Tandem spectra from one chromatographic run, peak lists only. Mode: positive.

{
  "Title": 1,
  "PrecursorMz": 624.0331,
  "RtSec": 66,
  "ms2": {"477.9879": 48,"540.0049": 117,"622.0291": 1000}
}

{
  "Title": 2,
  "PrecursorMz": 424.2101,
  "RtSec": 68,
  "ms2": {"152.0390": 48,"170.0483": 67,"188.0578": 43,"198.0434": 927,"199.0460": 71,"216.0542": 1000,"217.0576": 76,"234.0644": 371,"311.1261": 250,"329.1349": 54}
}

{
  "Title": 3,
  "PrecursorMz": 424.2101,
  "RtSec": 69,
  "ms2": {"152.0374": 55,"170.0470": 80,"188.0578": 62,"198.0434": 1000,"199.0458": 74,"216.0541": 995,"217.0566": 76,"234.0642": 329,"311.1261": 177,"329.1392": 68}
}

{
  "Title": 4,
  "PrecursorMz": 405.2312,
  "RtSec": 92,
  "ms2": {"149.0613": 108,"159.0921": 147,"173.1278": 1000,"201.1210": 342,"230.8895": 114,"267.1283": 106,"271.0901": 111,"308.1254": 115,"337.2110": 126,"339.1718": 117}
}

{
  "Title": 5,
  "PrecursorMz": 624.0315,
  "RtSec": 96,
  "ms2": {"477.9881": 48,"540.0042": 130,"558.0143": 40,"622.0287": 1000}
}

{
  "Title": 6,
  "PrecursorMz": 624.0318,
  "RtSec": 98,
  "ms2": {"477.9879": 52,"540.0044": 121,"558.0150": 44,"622.0288": 1000}
}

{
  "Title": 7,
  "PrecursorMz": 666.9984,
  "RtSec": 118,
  "ms2": {"112.0482": 116,"166.0872": 112,"292.9268": 110,"306.3693": 126,"477.9798": 159,"519.9916": 195,"539.9865": 125,"601.8856": 119,"622.0254": 1000,"623.0295": 139}
}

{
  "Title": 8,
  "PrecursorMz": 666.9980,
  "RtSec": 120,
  "ms2": {"143.0797": 137,"247.9851": 122,"301.1001": 200,"328.1616": 131,"457.0788": 129,"494.5466": 135,"540.0107": 180,"541.0208": 137,"602.0157": 155,"622.0259": 1000}
}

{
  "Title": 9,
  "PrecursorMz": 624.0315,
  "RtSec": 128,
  "ms2": {"477.9878": 51,"540.0045": 124,"558.0139": 48,"622.0289": 1000}
}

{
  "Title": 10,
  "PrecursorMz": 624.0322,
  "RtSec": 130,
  "ms2": {"477.9873": 46,"540.0046": 106,"558.0143": 41,"622.0287": 1000}
}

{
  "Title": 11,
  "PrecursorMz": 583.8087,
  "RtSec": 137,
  "ms2": {"120.0800": 408,"129.1017": 1000,"131.0816": 369,"141.0653": 533,"145.0590": 289,"159.0749": 453,"198.0871": 689,"199.0893": 247,"214.0842": 240,"216.1003": 296}
}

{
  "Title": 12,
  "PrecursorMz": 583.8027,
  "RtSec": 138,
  "ms2": {"120.0786": 241,"129.1000": 1000,"141.0634": 619,"147.1090": 262,"159.0738": 228,"198.0844": 801,"216.0930": 307,"261.1506": 356,"276.1642": 306,"583.8016": 276}
}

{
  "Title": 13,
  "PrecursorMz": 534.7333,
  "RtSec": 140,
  "ms2": {"110.0698": 289,"129.1020": 196,"181.1024": 208,"209.1017": 334,"213.0869": 187,"230.1105": 1000,"308.1662": 232,"351.2075": 374,"379.2013": 294,"468.1913": 209}
}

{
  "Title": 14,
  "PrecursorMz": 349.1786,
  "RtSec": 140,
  "ms2": {"110.0705": 148,"129.1001": 264,"147.1051": 151,"173.1300": 169,"175.1141": 212,"185.1655": 161,"188.0735": 139,"237.1078": 252,"259.1503": 143,"349.1780": 1000}
}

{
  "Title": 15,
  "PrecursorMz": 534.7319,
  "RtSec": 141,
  "ms2": {"110.0696": 586,"133.0574": 223,"136.0835": 199,"209.0989": 279,"209.1361": 202,"213.0824": 408,"230.1090": 1000,"351.2069": 266,"379.2026": 317,"467.1807": 311}
}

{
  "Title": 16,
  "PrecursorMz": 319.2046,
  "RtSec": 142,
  "ms2": {"110.0694": 1000,"112.0849": 283,"123.0526": 192,"137.0775": 209,"183.1463": 186,"213.1269": 252,"235.1152": 162,"277.1353": 342,"294.1628": 165,"312.1721": 135}
}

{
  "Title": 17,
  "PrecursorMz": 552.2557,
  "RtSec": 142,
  "ms2": {"120.0786": 337,"157.1304": 221,"171.1102": 797,"199.1040": 972,"207.1092": 534,"221.1080": 738,"235.1051": 211,"300.1458": 204,"318.1586": 1000,"319.1670": 321}
}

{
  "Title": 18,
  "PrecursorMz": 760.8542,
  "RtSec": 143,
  "ms2": {"169.0905": 445,"213.0790": 274,"240.1246": 507,"241.0730": 203,"342.1158": 1000,"360.1268": 298,"413.1499": 546,"444.2282": 351,"541.2750": 186,"612.3113": 260}
}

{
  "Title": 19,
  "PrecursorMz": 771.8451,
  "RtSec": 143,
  "ms2": {"169.0917": 412,"240.1246": 431,"241.0729": 527,"258.1330": 324,"342.1159": 1000,"360.1275": 437,"413.1512": 498,"431.1559": 254,"444.2287": 305,"771.8485": 264}
}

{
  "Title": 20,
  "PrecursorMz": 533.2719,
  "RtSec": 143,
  "ms2": {"129.0970": 293,"145.0532": 232,"173.1212": 1000,"187.1001": 393,"201.1138": 543,"230.1059": 399,"244.1184": 642,"313.1363": 709,"331.1476": 393,"416.2356": 216}
}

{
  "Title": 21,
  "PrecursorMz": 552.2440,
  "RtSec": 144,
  "ms2": {"157.1275": 552,"171.1067": 681,"185.1235": 710,"199.0992": 633,"203.0962": 442,"207.1057": 648,"221.1058": 1000,"256.1556": 358,"300.1469": 472,"318.1537": 881}
}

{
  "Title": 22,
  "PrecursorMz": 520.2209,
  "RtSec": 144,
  "ms2": {"120.0754": 400,"129.0968": 1000,"141.0603": 562,"145.0554": 255,"159.0705": 295,"198.0800": 374,"200.1326": 203,"207.1013": 207,"259.1275": 206,"276.1566": 214}
}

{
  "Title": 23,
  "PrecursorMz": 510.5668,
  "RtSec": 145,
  "ms2": {"110.0680": 740,"136.0716": 1000,"175.1129": 646,"201.0803": 389,"209.0966": 356,"269.1142": 271,"304.1520": 277,"337.1872": 308,"417.2307": 276,"488.2648": 447}
}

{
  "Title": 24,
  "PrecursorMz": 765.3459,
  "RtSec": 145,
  "ms2": {"110.0676": 499,"175.1146": 293,"181.1025": 222,"209.0961": 403,"266.1159": 167,"337.1846": 460,"365.1808": 586,"436.2147": 274,"652.2866": 301,"765.3466": 1000}
}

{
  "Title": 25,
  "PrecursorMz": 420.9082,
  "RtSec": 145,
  "ms2": {"110.0678": 240,"129.0989": 1000,"136.0706": 202,"147.1107": 281,"159.0825": 207,"173.1224": 856,"187.0996": 179,"244.1538": 319,"254.1404": 315,"359.1784": 220}
}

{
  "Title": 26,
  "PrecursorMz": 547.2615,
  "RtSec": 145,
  "ms2": {"129.0983": 223,"136.0711": 1000,"157.1300": 845,"181.0777": 196,"185.1225": 540,"193.0872": 222,"256.1552": 182,"258.1355": 177,"276.1463": 213,"393.1272": 208}
}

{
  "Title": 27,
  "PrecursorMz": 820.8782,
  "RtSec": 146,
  "ms2": {"241.0736": 255,"276.1461": 274,"298.1283": 326,"342.1182": 1000,"360.1273": 227,"413.1523": 618,"431.1625": 219,"472.2580": 324,"640.3436": 341,"741.3832": 211}
}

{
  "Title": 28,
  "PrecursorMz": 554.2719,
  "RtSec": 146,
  "ms2": {"129.0994": 136,"136.0725": 286,"143.0774": 222,"157.1291": 1000,"185.1238": 689,"193.0923": 162,"256.1580": 255,"258.1364": 166,"336.1092": 175,"407.1452": 139}
}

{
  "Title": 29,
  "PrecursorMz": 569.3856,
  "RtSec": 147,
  "ms2": {"129.0979": 160,"147.1079": 215,"185.1596": 364,"213.1534": 499,"226.1497": 113,"243.1340": 80,"244.1587": 1000,"245.1604": 211,"357.2375": 182,"569.3847": 308}
}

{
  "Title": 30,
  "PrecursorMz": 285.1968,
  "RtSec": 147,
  "ms2": {"114.0881": 202,"120.0782": 258,"129.0994": 609,"130.0829": 577,"147.1079": 902,"152.0533": 216,"185.1584": 319,"199.1742": 188,"226.1466": 214,"244.1579": 1000}
}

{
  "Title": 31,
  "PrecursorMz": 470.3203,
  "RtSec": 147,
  "ms2": {"110.0665": 411,"120.0761": 395,"129.1026": 302,"136.0715": 626,"137.0750": 260,"147.0726": 246,"181.0781": 1000,"183.1049": 221,"239.1180": 624,"255.1105": 541}
}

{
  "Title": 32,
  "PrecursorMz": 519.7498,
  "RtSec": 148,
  "ms2": {"120.0775": 514,"129.0989": 860,"131.0791": 232,"133.0585": 212,"141.0626": 586,"159.0730": 335,"198.0813": 1000,"216.0923": 381,"259.1292": 332,"276.1630": 269}
}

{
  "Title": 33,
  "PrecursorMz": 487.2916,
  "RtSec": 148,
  "ms2": {"129.0989": 1000,"145.0555": 292,"157.0929": 346,"173.1233": 527,"181.0771": 533,"201.1182": 516,"255.1118": 598,"272.1521": 639,"275.1967": 512,"343.1868": 359}
}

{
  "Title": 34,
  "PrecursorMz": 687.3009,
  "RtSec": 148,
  "ms2": {"148.0563": 591,"157.1286": 324,"201.0815": 400,"261.1363": 1000,"365.1819": 398,"436.2178": 345,"521.7177": 692,"522.2203": 331,"557.2366": 334,"622.2766": 408}
}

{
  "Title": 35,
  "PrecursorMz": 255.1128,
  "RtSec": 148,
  "ms2": {"95.0576": 174,"110.0692": 1000,"138.0650": 193,"152.1015": 171,"178.1294": 750,"179.1317": 212,"186.0150": 176,"223.1489": 491,"233.1317": 165,"251.1407": 353}
}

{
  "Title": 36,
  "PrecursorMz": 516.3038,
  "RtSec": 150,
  "ms2": {"129.1017": 325,"130.0495": 387,"147.0750": 388,"173.1272": 1000,"174.1302": 111,"201.1208": 340,"216.1325": 133,"254.1467": 156,"255.1192": 105,"272.1564": 103}
}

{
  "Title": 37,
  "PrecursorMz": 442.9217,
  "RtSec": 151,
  "ms2": {"129.1014": 229,"147.1116": 200,"189.0850": 429,"215.1371": 139,"217.0795": 649,"248.1577": 336,"330.1620": 207,"344.1891": 1000,"345.1912": 164,"441.2406": 353}
}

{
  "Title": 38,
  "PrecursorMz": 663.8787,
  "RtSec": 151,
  "ms2": {"129.1012": 982,"130.0849": 254,"147.1110": 246,"155.0794": 176,"183.1078": 156,"200.1373": 220,"230.1475": 230,"242.1110": 140,"248.1571": 699,"663.8783": 1000}
}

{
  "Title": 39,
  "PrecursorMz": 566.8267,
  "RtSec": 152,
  "ms2": {"110.0712": 222,"129.1014": 430,"173.1266": 1000,"201.1200": 547,"212.1019": 189,"213.0848": 273,"230.1118": 536,"231.0975": 194,"254.1429": 222,"272.1584": 187}
}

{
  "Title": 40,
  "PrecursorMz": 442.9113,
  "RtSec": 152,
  "ms2": {"129.0977": 541,"147.1087": 343,"155.0770": 227,"189.0814": 480,"215.1311": 228,"217.0745": 678,"248.1520": 480,"330.1542": 238,"344.1821": 1000,"441.2305": 368}
}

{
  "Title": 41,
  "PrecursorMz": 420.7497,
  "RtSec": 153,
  "ms2": {"110.0681": 343,"120.0766": 387,"127.0814": 404,"129.0986": 717,"147.1077": 494,"155.0760": 691,"199.1737": 860,"218.1418": 320,"256.1210": 417,"284.1149": 1000}
}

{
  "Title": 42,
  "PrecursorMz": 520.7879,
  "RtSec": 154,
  "ms2": {"127.0834": 1000,"129.0988": 383,"155.0778": 678,"169.1287": 449,"197.1225": 269,"217.0768": 425,"248.1539": 390,"251.1416": 230,"330.1556": 295,"413.1895": 508}
}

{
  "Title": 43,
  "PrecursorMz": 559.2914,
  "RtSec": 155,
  "ms2": {"101.0684": 217,"129.0971": 212,"141.1000": 167,"173.1224": 140,"181.0773": 249,"201.1173": 1000,"225.1205": 173,"229.1119": 197,"313.1600": 236,"357.1637": 163}
}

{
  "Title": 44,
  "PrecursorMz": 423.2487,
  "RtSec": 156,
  "ms2": {"129.0994": 387,"130.0829": 254,"145.0570": 316,"147.1096": 364,"157.1296": 279,"173.1242": 1000,"201.1187": 892,"260.1913": 320,"272.1537": 722,"343.1878": 272}
}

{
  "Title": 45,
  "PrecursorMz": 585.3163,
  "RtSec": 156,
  "ms2": {"129.1003": 624,"169.0928": 215,"185.0512": 286,"202.0767": 276,"212.0616": 183,"213.0426": 256,"230.0709": 1000,"230.1444": 527,"300.1849": 392,"313.1531": 267}
}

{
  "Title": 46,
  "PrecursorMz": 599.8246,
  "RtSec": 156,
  "ms2": {"127.0842": 834,"155.0776": 890,"169.1303": 500,"197.1238": 711,"217.0771": 551,"248.1543": 793,"413.1921": 648,"492.2812": 1000,"492.7822": 537,"526.2726": 628}
}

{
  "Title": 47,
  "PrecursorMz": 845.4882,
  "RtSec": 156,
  "ms2": {"173.0880": 85,"244.1231": 81,"331.2253": 79,"332.2292": 106,"343.1889": 75,"402.2630": 80,"412.2101": 75,"451.2160": 75,"699.3773": 98,"845.4888": 1000}
}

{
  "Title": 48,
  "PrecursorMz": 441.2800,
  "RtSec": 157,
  "ms2": {"129.0980": 185,"143.1136": 264,"147.1079": 295,"171.1070": 491,"172.1035": 234,"200.0965": 312,"242.1424": 252,"244.1579": 1000,"284.1873": 304,"299.1611": 433}
}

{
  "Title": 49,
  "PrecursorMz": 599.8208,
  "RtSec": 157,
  "ms2": {"127.0828": 628,"129.0986": 690,"143.1129": 649,"155.0759": 672,"169.1286": 713,"217.0742": 1000,"233.1416": 850,"248.1535": 639,"413.1891": 707,"492.2742": 673}
}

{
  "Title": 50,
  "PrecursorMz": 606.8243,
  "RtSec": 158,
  "ms2": {"127.0820": 891,"129.0975": 475,"145.0911": 425,"155.0761": 1000,"212.0950": 579,"215.1305": 436,"217.0735": 650,"233.1428": 520,"284.1507": 513,"492.2755": 495}
}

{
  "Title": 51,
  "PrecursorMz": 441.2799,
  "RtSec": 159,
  "ms2": {"129.0971": 293,"131.1142": 354,"143.1126": 281,"147.1078": 438,"155.0759": 284,"171.1071": 388,"200.0958": 447,"244.1568": 1000,"284.1862": 338,"299.1609": 366}
}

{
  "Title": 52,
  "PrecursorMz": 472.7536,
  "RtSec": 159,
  "ms2": {"120.0774": 255,"143.1129": 363,"169.1279": 633,"171.1068": 197,"175.1120": 358,"197.1225": 219,"231.1040": 281,"242.1408": 250,"428.2453": 1000,"429.2492": 257}
}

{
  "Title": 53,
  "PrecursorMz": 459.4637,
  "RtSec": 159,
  "ms2": {"110.0681": 1000,"120.0772": 426,"130.0823": 157,"136.0714": 789,"166.0552": 199,"174.0849": 145,"207.1174": 176,"235.1106": 470,"237.1159": 437,"382.1384": 137}
}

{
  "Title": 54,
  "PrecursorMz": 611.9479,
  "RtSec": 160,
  "ms2": {"110.0679": 252,"120.0774": 263,"136.0700": 225,"166.0551": 176,"207.1165": 133,"235.1101": 290,"237.1145": 1000,"238.1173": 195,"265.1074": 150,"285.1269": 110}
}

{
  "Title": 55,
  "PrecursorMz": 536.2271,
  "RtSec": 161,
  "ms2": {"110.0673": 925,"120.0757": 501,"130.0440": 273,"136.0705": 698,"147.0706": 258,"192.0943": 207,"233.1557": 382,"235.1095": 360,"237.1140": 1000,"285.1223": 195}
}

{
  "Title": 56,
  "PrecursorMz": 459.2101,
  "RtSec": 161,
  "ms2": {"110.0661": 790,"120.0763": 609,"129.0965": 357,"136.0704": 1000,"137.0741": 305,"166.0563": 360,"207.1167": 318,"235.1096": 545,"237.1121": 513,"400.1432": 238}
}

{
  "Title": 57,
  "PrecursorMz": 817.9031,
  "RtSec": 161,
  "ms2": {"211.1347": 540,"241.0708": 407,"259.0822": 436,"282.1686": 677,"342.1140": 1000,"360.1270": 460,"413.1476": 634,"431.1604": 496,"444.2289": 442,"612.3090": 836}
}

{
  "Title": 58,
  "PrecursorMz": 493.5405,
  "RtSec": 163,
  "ms2": {"110.0666": 1000,"120.0755": 325,"121.0769": 169,"136.0703": 368,"157.1302": 187,"185.1207": 277,"207.1122": 205,"237.1114": 324,"238.1176": 227,"452.0104": 157}
}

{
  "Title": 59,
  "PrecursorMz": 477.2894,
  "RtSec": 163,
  "ms2": {"147.1089": 172,"155.0765": 474,"199.1736": 944,"218.1425": 161,"227.1683": 472,"256.1202": 177,"284.1147": 1000,"300.1453": 154,"369.2002": 156,"397.1943": 329}
}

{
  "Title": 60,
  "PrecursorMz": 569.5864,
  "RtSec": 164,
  "ms2": {"108.0416": 67,"156.0070": 1000,"157.0092": 58,"237.1153": 77,"285.0118": 787,"286.0137": 70,"287.0086": 236}
}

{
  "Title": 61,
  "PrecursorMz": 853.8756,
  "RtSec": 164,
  "ms2": {"120.0782": 327,"207.1170": 220,"228.1282": 179,"235.1112": 494,"237.1166": 1000,"265.1092": 724,"266.1145": 200,"285.0101": 194,"412.1750": 245,"647.7927": 332}
}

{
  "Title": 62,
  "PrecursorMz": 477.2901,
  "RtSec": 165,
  "ms2": {"129.0979": 237,"130.0835": 236,"155.0766": 617,"199.1740": 899,"218.1420": 231,"227.1677": 630,"256.1209": 248,"284.1152": 1000,"331.2257": 298,"397.1964": 413}
}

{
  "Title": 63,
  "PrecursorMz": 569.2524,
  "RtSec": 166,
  "ms2": {"108.0412": 82,"110.0683": 70,"136.0717": 54,"156.0067": 1000,"157.0096": 61,"237.1156": 95,"285.0117": 566,"286.0142": 89,"287.0081": 145,"313.1522": 112}
}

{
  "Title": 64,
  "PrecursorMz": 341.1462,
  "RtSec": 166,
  "ms2": {"114.0881": 371,"139.0676": 205,"166.0509": 215,"181.0807": 311,"183.0594": 571,"197.1133": 277,"209.0732": 1000,"221.0945": 205,"255.1108": 253,"341.1464": 360}
}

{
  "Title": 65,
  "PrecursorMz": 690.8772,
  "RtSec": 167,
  "ms2": {"200.0967": 673,"201.0822": 485,"212.0977": 1000,"218.1093": 673,"229.1468": 590,"296.1864": 711,"297.1877": 414,"325.1785": 616,"453.2290": 369,"542.2779": 396}
}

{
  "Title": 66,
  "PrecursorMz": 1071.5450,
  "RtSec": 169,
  "ms2": {"199.1048": 101,"248.1601": 100,"251.1151": 177,"279.1126": 145,"428.2443": 171,"446.2570": 821,"447.2621": 203,"461.2104": 156,"593.3192": 179,"1071.5430": 1000}
}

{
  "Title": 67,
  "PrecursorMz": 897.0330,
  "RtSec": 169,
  "ms2": {"186.1217": 264,"199.1819": 283,"200.1023": 603,"201.0836": 236,"212.1021": 719,"218.1134": 315,"325.1832": 502,"454.2688": 245,"542.2871": 1000,"543.2928": 343}
}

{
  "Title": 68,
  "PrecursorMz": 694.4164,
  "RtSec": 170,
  "ms2": {"129.1042": 247,"185.1651": 727,"199.1078": 231,"213.1602": 1000,"214.1633": 167,"227.1043": 251,"329.1573": 474,"387.2001": 230,"390.1646": 155,"531.7952": 183}
}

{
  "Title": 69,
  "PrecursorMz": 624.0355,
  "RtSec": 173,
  "ms2": {"477.9883": 48,"540.0070": 121,"622.0312": 1000}
}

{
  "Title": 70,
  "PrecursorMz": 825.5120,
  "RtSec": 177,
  "ms2": {"199.1805": 165,"227.1762": 278,"284.1252": 643,"285.1292": 110,"369.2147": 121,"397.2085": 313,"486.2580": 1000,"487.2613": 202,"510.2919": 123,"599.3411": 122}
}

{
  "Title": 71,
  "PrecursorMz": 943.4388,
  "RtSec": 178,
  "ms2": {"251.1157": 171,"279.1109": 392,"318.1595": 1000,"319.1612": 189,"461.2120": 258,"465.2232": 235,"495.1932": 201,"608.2765": 212,"626.2884": 189,"943.4367": 202}
}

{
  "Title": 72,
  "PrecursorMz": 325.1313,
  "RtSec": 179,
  "ms2": {"123.0726": 108,"150.0524": 120,"152.0656": 106,"165.0380": 139,"181.0678": 128,"183.0447": 350,"188.0181": 102,"193.0652": 1000,"249.0780": 101,"325.1324": 283}
}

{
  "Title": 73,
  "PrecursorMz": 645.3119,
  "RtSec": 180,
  "ms2": {"186.0699": 272,"201.1027": 315,"212.0829": 627,"229.1324": 773,"244.1416": 1000,"296.1677": 368,"297.1295": 297,"299.1431": 305,"325.1555": 289,"357.2154": 433}
}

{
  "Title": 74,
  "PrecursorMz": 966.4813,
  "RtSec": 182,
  "ms2": {"173.1107": 478,"201.1029": 541,"215.1167": 481,"244.1382": 888,"296.1628": 1000,"314.1685": 810,"385.1985": 559,"513.2411": 392,"623.2736": 441,"726.3222": 396}
}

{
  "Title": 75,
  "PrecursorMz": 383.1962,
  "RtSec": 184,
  "ms2": {"114.0886": 167,"119.0866": 168,"181.0812": 205,"183.0578": 545,"193.0798": 255,"194.0834": 169,"209.0779": 169,"251.1208": 1000,"255.1136": 339,"383.1984": 481}
}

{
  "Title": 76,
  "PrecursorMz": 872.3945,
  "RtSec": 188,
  "ms2": {"143.1157": 412,"175.0856": 359,"175.1152": 225,"203.0799": 425,"260.0997": 1000,"345.1867": 481,"373.1805": 311,"451.2189": 255,"564.2976": 281,"793.3708": 267}
}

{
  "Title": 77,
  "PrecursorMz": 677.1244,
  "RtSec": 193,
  "ms2": {"102.0625": 395,"124.0746": 388,"133.0797": 1000,"144.0709": 235,"146.0869": 173,"155.0942": 113,"177.1027": 472,"221.1278": 112,"267.1097": 105,"493.2372": 102}
}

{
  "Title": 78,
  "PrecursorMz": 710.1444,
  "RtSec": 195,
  "ms2": {"102.0640": 546,"111.0670": 161,"124.0739": 287,"133.0797": 1000,"137.0554": 145,"144.0695": 306,"146.0866": 396,"168.0986": 170,"177.1037": 801,"190.1111": 172}
}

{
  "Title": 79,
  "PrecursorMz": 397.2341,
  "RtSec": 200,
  "ms2": {"114.0880": 191,"115.9563": 224,"133.0636": 174,"141.0546": 204,"169.0611": 367,"204.0284": 1000,"206.0220": 185,"220.0226": 818,"222.0191": 231,"248.9111": 182}
}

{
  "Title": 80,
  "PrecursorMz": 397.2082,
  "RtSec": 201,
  "ms2": {"115.9518": 213,"169.0483": 418,"193.1004": 145,"204.0150": 1000,"205.0172": 224,"206.0109": 240,"220.0074": 939,"221.0093": 182,"222.0061": 282,"267.9719": 211}
}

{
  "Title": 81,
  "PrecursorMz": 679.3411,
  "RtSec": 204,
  "ms2": {"133.0724": 1000,"144.0624": 963,"146.0781": 297,"166.0726": 661,"177.0942": 1000,"188.0832": 400,"210.0945": 514,"232.1044": 316,"233.0458": 300,"277.0635": 330}
}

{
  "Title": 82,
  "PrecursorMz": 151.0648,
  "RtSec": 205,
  "ms2": {"91.0487": 497,"92.0531": 121,"103.0477": 298,"104.0536": 68,"105.0632": 1000,"106.0650": 161,"107.0782": 289,"133.0569": 117,"134.0599": 46}
}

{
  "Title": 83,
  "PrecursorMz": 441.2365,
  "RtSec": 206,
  "ms2": {"133.0560": 1000,"151.0613": 134,"181.0029": 279,"182.9982": 140,"189.0081": 193,"190.9970": 244,"204.0169": 128,"207.0168": 186,"222.0271": 169,"225.0285": 200}
}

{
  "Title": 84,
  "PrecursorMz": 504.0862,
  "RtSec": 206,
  "ms2": {"133.0556": 1000,"189.0085": 184,"207.0179": 253,"225.0267": 249,"243.0378": 154,"282.0498": 343,"300.0588": 196,"328.0522": 194,"372.0382": 204,"375.0835": 151}
}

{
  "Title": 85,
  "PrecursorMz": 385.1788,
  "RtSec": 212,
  "ms2": {"121.0614": 323,"123.0389": 270,"163.0703": 225,"179.0702": 199,"179.1035": 594,"181.0835": 197,"183.0619": 292,"207.0277": 231,"223.0898": 241,"255.1172": 1000}
}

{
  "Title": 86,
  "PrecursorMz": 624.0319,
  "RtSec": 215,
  "ms2": {"477.9878": 53,"540.0042": 127,"622.0286": 1000}
}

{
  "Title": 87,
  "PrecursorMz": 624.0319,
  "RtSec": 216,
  "ms2": {"477.9877": 50,"540.0039": 121,"558.0140": 45,"622.0283": 1000}
}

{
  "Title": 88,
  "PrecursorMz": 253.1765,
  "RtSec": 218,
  "ms2": {"107.0822": 127,"115.9618": 229,"115.9939": 108,"121.1012": 170,"133.0636": 151,"168.0064": 111,"177.1317": 114,"205.1252": 111,"209.0491": 111,"253.1761": 1000}
}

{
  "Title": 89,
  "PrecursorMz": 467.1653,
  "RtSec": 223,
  "ms2": {"175.0190": 94,"186.9683": 104,"195.0980": 155,"237.1154": 111,"279.1560": 89,"337.1976": 105,"353.1828": 103,"380.2461": 106,"395.1732": 105,"467.1642": 1000}
}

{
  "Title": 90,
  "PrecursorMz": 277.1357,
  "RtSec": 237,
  "ms2": {"109.0971": 94,"123.1197": 71,"133.0609": 79,"133.0796": 74,"169.0508": 72,"201.0385": 132,"210.0569": 76,"213.9205": 77,"223.1384": 71,"277.1347": 1000}
}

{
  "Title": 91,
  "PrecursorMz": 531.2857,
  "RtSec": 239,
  "ms2": {"184.0723": 135,"190.0421": 172,"200.1726": 137,"205.0247": 139,"230.1117": 141,"243.0771": 172,"259.1009": 144,"265.1509": 135,"277.1380": 1000,"278.1371": 185}
}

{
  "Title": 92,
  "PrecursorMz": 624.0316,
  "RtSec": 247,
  "ms2": {"477.9880": 49,"540.0043": 140,"558.0153": 45,"622.0291": 1000}
}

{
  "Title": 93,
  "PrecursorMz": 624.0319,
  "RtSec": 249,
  "ms2": {"477.9885": 45,"540.0042": 111,"622.0287": 1000}
}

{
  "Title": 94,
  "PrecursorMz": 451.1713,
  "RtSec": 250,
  "ms2": {"133.0642": 431,"134.0688": 221,"135.0661": 87,"193.0785": 71,"195.1001": 146,"221.9055": 73,"319.1903": 73,"337.0268": 94,"341.2274": 71,"451.1693": 1000}
}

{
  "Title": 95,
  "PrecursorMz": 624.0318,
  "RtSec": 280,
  "ms2": {"393.9695": 41,"477.9882": 56,"540.0048": 111,"558.0135": 48,"622.0286": 1000}
}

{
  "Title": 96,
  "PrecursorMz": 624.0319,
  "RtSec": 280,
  "ms2": {"477.9879": 46,"540.0050": 111,"558.0139": 41,"622.0286": 1000}
}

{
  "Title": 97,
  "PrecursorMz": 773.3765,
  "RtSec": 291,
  "ms2": {"175.0150": 82,"227.0482": 44,"231.0790": 78,"275.0665": 50,"331.1295": 1000,"332.1341": 119,"333.1357": 48,"387.1904": 620,"388.1924": 190,"437.1921": 83}
}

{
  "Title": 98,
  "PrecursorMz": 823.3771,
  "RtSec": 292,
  "ms2": {"411.2692": 43,"437.1923": 1000,"438.1945": 204,"439.2011": 106,"453.1830": 67}
}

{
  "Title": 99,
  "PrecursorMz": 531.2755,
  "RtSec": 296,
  "ms2": {"119.0867": 1000,"120.0896": 93,"133.0654": 164,"135.0806": 78,"263.1277": 107}
}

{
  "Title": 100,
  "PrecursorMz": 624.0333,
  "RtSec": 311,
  "ms2": {"477.9883": 51,"540.0048": 133,"622.0292": 1000}
}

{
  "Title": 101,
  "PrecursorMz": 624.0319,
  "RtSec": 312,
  "ms2": {"477.9890": 49,"540.0049": 118,"622.0288": 1000}
}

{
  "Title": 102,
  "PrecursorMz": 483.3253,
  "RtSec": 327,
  "ms2": {"104.1072": 227,"125.0002": 80,"184.0732": 1000,"185.0758": 85,"299.2569": 64,"464.3127": 40}
}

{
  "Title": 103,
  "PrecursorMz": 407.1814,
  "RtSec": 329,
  "ms2": {"111.8779": 129,"159.0897": 112,"169.1031": 124,"179.1093": 112,"185.0002": 123,"229.0670": 108,"277.1397": 141,"341.2320": 157,"389.2328": 129,"407.1788": 1000}
}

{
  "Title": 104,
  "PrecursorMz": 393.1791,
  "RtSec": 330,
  "ms2": {"111.0134": 64,"174.9875": 77,"181.0848": 68,"184.0703": 82,"252.9271": 76,"254.0189": 71,"299.9840": 63,"377.2713": 68,"377.3640": 65,"393.1789": 1000}
}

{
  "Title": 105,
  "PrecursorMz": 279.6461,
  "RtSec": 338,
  "ms2": {"104.1077": 364,"112.9918": 362,"118.9223": 367,"124.9988": 341,"136.9314": 627,"162.9465": 501,"166.0641": 218,"180.9561": 516,"184.0726": 1000,"210.9655": 262}
}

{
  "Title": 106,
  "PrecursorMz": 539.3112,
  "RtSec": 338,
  "ms2": {"104.1071": 323,"146.9812": 142,"184.0724": 72,"337.2024": 47,"337.2730": 132,"473.1945": 76,"483.2464": 1000,"484.2507": 137,"502.3281": 64}
}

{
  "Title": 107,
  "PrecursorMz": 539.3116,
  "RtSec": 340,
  "ms2": {"104.1073": 550,"146.9818": 336,"163.0141": 48,"184.0724": 105,"240.1024": 48,"337.2719": 177,"473.1950": 87,"483.2461": 1000,"484.2499": 111,"502.3300": 89}
}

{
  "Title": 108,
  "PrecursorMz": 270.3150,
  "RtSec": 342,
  "ms2": {"115.9652": 64,"116.9808": 75,"151.1069": 75,"155.0813": 65,"158.1882": 306,"159.1916": 100,"162.9057": 88,"186.2238": 130,"192.0876": 88,"270.3124": 1000}
}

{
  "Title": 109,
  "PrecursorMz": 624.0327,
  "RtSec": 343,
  "ms2": {"477.9876": 56,"540.0049": 136,"558.0144": 44,"622.0287": 1000}
}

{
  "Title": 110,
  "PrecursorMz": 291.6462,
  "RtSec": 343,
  "ms2": {"119.0841": 61,"133.0628": 65,"136.9305": 60,"161.0940": 130,"184.0733": 77,"219.1427": 66,"233.1533": 190,"234.1565": 83,"249.1844": 1000,"250.1885": 279}
}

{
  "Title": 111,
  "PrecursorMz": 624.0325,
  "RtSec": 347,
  "ms2": {"477.9877": 44,"540.0043": 106,"622.0283": 1000}
}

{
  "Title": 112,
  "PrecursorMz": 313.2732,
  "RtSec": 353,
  "ms2": {"104.1065": 255,"136.9307": 217,"151.1535": 321,"184.0717": 1000,"219.9410": 210,"237.9898": 309,"255.0045": 231,"256.0016": 380,"274.0093": 191,"281.0044": 295}
}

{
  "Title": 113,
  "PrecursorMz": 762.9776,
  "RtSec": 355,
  "ms2": {"104.1073": 1000,"184.0735": 479,"459.2459": 484,"478.3277": 202,"496.3364": 161,"515.3097": 398,"515.8107": 194,"518.3203": 425,"519.3229": 160,"762.9728": 163}
}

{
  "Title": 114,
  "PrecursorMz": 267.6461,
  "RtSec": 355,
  "ms2": {"104.1082": 466,"112.9907": 642,"124.9990": 224,"136.9306": 599,"162.9460": 1000,"180.9577": 498,"184.0739": 770,"192.9572": 216,"198.9660": 226,"228.9763": 350}
}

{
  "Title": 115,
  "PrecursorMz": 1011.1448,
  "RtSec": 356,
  "ms2": {"104.1072": 431,"184.0731": 55,"459.2472": 429,"460.2508": 56,"496.3373": 93,"518.3199": 1000,"519.3232": 204}
}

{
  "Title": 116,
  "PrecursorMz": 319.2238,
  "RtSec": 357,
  "ms2": {"119.0863": 164,"147.1157": 144,"165.1274": 146,"166.1333": 167,"180.0377": 187,"184.0753": 176,"209.9238": 146,"272.0106": 138,"314.0295": 152,"319.2207": 1000}
}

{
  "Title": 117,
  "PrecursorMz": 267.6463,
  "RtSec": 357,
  "ms2": {"98.9837": 1000,"112.9961": 181,"123.1230": 148,"124.9972": 181,"157.8935": 159,"162.9508": 170,"170.9133": 178,"174.9024": 137,"184.0723": 268,"195.9426": 156}
}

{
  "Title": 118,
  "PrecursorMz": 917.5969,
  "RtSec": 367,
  "ms2": {"266.2839": 177,"284.2945": 124,"339.2888": 982,"340.2925": 228,"420.2843": 101,"438.2967": 651,"439.2988": 189,"462.2961": 278,"480.3070": 1000,"481.3088": 260}
}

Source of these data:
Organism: Homo sapiens
Mass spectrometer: maXis
Sample: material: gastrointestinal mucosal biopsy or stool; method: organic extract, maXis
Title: Human dataset
Tags: Human, Gastrointestinal tract
MassIVE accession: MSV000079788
